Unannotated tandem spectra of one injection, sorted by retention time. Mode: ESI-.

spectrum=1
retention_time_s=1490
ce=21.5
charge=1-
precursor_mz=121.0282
55.0167 ... 17
61.2242 ... 20
70.8045 ... 103
94.0282 ... 37
108.5854 ... 18
121.0282 ... 999
END

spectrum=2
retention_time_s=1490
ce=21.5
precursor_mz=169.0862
71.0489 ... 80
84.0169 ... 43
97.0645 ... 57
123.0802 ... 69
125.0595 ... 104
125.0960 ... 999
169.0861 ... 506
END

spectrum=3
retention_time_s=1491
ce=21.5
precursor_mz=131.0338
61.0670 ... 121
70.9015 ... 196
70.9059 ... 419
85.0645 ... 309
87.0437 ... 999
99.9245 ... 182
113.9251 ... 518
131.0338 ... 304
END

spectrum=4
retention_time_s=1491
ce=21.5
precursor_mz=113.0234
68.9943 ... 999
END

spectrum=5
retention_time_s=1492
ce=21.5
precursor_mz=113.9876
68.9943 ... 999
69.9976 ... 839
97.9297 ... 63
113.9877 ... 206
END

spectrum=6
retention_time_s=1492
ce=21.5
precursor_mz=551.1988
68.9944 ... 98
112.9843 ... 999
END

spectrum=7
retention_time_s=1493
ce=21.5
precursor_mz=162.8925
84.8710 ... 19
107.0238 ... 18
118.9916 ... 82
119.0490 ... 82
126.9286 ... 18
130.1248 ... 19
162.8926 ... 999
END

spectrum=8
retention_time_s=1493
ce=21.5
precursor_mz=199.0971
52.9085 ... 123
94.9542 ... 96
96.9248 ... 256
110.9415 ... 432
137.0965 ... 182
155.1066 ... 601
155.8922 ... 215
156.8939 ... 999
166.8900 ... 413
182.8589 ... 134
190.7707 ... 116
199.0970 ... 808
END

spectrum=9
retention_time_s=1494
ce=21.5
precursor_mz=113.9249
59.0486 ... 49
68.9943 ... 999
69.9976 ... 824
97.9301 ... 82
113.9249 ... 575
END

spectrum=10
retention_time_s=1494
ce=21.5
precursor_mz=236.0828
87.9242 ... 48
91.9297 ... 244
103.9187 ... 256
106.9421 ... 64
107.9247 ... 95
135.9931 ... 81
145.9298 ... 117
150.8695 ... 53
156.9072 ... 43
174.0083 ... 233
176.0245 ... 740
178.0401 ... 999
190.9283 ... 56
194.0360 ... 58
203.9399 ... 114
204.9396 ... 102
236.0839 ... 175
END

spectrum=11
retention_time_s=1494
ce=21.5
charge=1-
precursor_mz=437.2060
68.9942 ... 87
112.9843 ... 999
END

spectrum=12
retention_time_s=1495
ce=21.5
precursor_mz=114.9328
61.9296 ... 21
68.9943 ... 427
71.0123 ... 47
71.0487 ... 35
81.9998 ... 19
97.9300 ... 105
99.9244 ... 471
114.9327 ... 999
END

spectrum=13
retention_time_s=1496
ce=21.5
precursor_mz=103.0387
57.0331 ... 999
59.0124 ... 51
59.0487 ... 244
100.9247 ... 114
103.0387 ... 345
END

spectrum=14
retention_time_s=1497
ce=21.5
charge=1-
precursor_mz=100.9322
99.9244 ... 358
100.9246 ... 444
100.9322 ... 999
101.0232 ... 13
END

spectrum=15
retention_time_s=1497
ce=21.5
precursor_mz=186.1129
97.9139 ... 24
125.0958 ... 587
127.8878 ... 34
139.8883 ... 29
141.9044 ... 31
142.1226 ... 24
142.8972 ... 130
158.8922 ... 225
186.1127 ... 999
END

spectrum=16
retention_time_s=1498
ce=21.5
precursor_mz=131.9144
71.0113 ... 95
99.9240 ... 97
100.9320 ... 52
115.9194 ... 999
END

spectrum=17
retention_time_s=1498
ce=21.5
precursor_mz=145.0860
83.0487 ... 53
99.9243 ... 57
100.9322 ... 396
101.0593 ... 83
101.9324 ... 49
115.9194 ... 999
116.9194 ... 101
116.9272 ... 41
145.0858 ... 48
END

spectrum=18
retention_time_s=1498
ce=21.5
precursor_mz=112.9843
68.9943 ... 999
112.9843 ... 91
END

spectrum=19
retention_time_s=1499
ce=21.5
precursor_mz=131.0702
69.0329 ... 189
85.0644 ... 322
87.0437 ... 999
99.9245 ... 532
113.0231 ... 140
113.9249 ... 900
131.0699 ... 542
END

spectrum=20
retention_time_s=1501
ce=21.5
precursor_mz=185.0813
123.0805 ... 64
125.0962 ... 230
138.8901 ... 143
139.8889 ... 74
140.8987 ... 679
141.0907 ... 529
141.9041 ... 103
156.8940 ... 999
185.0813 ... 489
END

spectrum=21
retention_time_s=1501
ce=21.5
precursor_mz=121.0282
59.4395 ... 14
65.3129 ... 14
70.3755 ... 91
70.3797 ... 28
79.2201 ... 14
88.5946 ... 14
99.3174 ... 15
121.0282 ... 999
END

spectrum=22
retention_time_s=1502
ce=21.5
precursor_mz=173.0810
53.0535 ... 24
59.0123 ... 75
99.9246 ... 53
111.0802 ... 585
112.0837 ... 39
115.9193 ... 67
116.9272 ... 94
127.1117 ... 26
128.9380 ... 27
129.0910 ... 62
129.8780 ... 192
152.8976 ... 25
154.9459 ... 37
173.0811 ... 999
END

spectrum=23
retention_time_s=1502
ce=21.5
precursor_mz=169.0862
69.0333 ... 53
71.0487 ... 112
97.0642 ... 86
125.0596 ... 91
125.0959 ... 999
141.0916 ... 45
169.0862 ... 441
END

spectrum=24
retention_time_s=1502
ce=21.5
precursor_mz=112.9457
68.9943 ... 999
END

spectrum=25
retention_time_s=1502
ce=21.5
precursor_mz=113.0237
68.9943 ... 999
END

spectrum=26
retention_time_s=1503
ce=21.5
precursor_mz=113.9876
59.0487 ... 46
68.9943 ... 999
69.9976 ... 865
97.9298 ... 70
113.9877 ... 165
END

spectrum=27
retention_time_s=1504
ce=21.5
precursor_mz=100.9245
99.9244 ... 338
100.9246 ... 476
100.9322 ... 999
101.0228 ... 10
END

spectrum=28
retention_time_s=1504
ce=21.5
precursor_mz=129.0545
54.9215 ... 307
85.0279 ... 999
99.9245 ... 834
120.9818 ... 366
129.0542 ... 599
END

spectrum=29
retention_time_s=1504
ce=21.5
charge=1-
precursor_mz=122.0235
69.0296 ... 999
69.0337 ... 138
94.0283 ... 238
95.0124 ... 41
122.0233 ... 729
END

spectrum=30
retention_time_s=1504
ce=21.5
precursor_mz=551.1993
68.9724 ... 165
68.9766 ... 944
75.0072 ... 126
112.9843 ... 999
386.9765 ... 45
END

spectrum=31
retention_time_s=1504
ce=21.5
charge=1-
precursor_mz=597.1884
54.8981 ... 95
57.9115 ... 91
73.0639 ... 105
100.9322 ... 163
112.9840 ... 161
115.9194 ... 497
145.1377 ... 95
158.9744 ... 999
285.7511 ... 102
383.0812 ... 107
550.4879 ... 111
END

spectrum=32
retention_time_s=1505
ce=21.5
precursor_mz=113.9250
68.9943 ... 999
69.9976 ... 883
97.9298 ... 81
113.9249 ... 540
END

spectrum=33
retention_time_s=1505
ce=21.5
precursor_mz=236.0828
53.0273 ... 49
71.8997 ... 47
87.9240 ... 66
91.9299 ... 204
103.9188 ... 245
103.9297 ... 56
135.9924 ... 63
146.9379 ... 55
174.0088 ... 187
176.0240 ... 647
178.0401 ... 999
190.9275 ... 109
194.0357 ... 73
204.9405 ... 72
236.0830 ... 216
END

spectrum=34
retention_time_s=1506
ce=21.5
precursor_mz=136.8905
71.0106 ... 34
76.9946 ... 31
93.0331 ... 370
108.0208 ... 51
136.8905 ... 999
END

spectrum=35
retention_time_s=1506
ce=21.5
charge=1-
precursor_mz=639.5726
71.0653 ... 53
595.5795 ... 58
634.4800 ... 27
639.5729 ... 999
END

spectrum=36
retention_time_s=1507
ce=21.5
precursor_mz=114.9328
65.0722 ... 33
68.9943 ... 476
70.0445 ... 316
97.9298 ... 95
99.9244 ... 480
107.9372 ... 34
114.9327 ... 999
END

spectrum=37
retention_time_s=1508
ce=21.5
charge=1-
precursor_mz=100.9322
66.0181 ... 13
100.9322 ... 999
END

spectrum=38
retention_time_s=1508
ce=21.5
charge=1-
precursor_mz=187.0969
125.0959 ... 490
126.0994 ... 31
142.8972 ... 40
143.8977 ... 42
158.8919 ... 63
159.8931 ... 91
169.0858 ... 22
187.0969 ... 999
END

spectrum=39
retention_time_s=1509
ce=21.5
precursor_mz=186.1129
125.0958 ... 668
142.8973 ... 47
158.8919 ... 63
186.1127 ... 999
END

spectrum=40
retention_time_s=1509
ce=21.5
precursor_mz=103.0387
57.0331 ... 999
59.0486 ... 205
100.9244 ... 158
103.0387 ... 308
END

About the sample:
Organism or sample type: Solanum lycopersicum
Acquired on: Thermo Q Exactive Plus Orbitrap
Treatment: hypoxia (48 h waterlogging)
Extract: isopropanol/chloroform/methanol lipid extraction
Material: roots
Strain: Moneymaker
Method: C30 reversed phase, negative mode
Data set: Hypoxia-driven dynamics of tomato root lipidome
